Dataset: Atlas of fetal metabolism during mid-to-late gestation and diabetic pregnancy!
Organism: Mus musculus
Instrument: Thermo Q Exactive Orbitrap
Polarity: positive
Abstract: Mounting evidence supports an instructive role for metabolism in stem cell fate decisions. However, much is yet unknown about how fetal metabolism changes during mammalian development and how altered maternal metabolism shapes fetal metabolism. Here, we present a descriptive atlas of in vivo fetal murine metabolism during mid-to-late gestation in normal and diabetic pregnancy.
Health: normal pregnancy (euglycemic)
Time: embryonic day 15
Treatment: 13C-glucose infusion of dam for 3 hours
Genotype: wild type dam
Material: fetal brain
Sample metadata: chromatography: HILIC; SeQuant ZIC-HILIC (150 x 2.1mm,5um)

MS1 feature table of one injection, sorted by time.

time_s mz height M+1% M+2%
732 163.0325 1.3e4 - -
732 219.9827 8.3e3 - -
736 250.0503 9.5e4 - -
736 84.0809 3.8e4 - -
736 209.0744 3.7e4 - -
736 231.0687 3.6e4 - -
736 289.0527 2.7e4 - -
736 147.0861 2.4e4 - -
736 266.0780 2.0e4 - -
736 249.0667 1.6e4 - -
736 252.0483 7.4e3 - -
736 249.1956 5.5e3 - -
739 191.0763 2.0e5 - -
739 212.1749 1.2e5 - -
739 212.0110 1.2e5 8 -
739 315.1993 6.0e4 - -
739 185.0683 5.0e4 - -
739 251.1343 4.0e4 - -
739 147.1263 3.8e4 - -
739 315.1870 3.3e4 - -
739 267.1121 3.2e4 - -
739 212.1224 2.7e4 - -
739 226.0857 2.7e4 - -
739 267.0710 2.5e4 - -
739 210.1082 2.5e4 - -
739 207.0504 1.8e4 - -
739 423.1818 1.8e4 - -
739 331.1644 1.7e4 - -
739 118.0686 1.3e4 - -
739 400.1459 7.3e3 - -
742 147.0933 1.5e5 - -
742 147.1174 1.5e5 - -
742 147.0880 6.4e4 - -
742 147.1361 6.3e4 - -
742 512.1463 5.7e4 26 -
742 147.1003 5.1e4 - -
742 276.1951 4.8e4 24 -
742 147.1029 4.0e4 - -
742 317.2175 3.8e4 - -
742 212.0735 3.1e4 - -
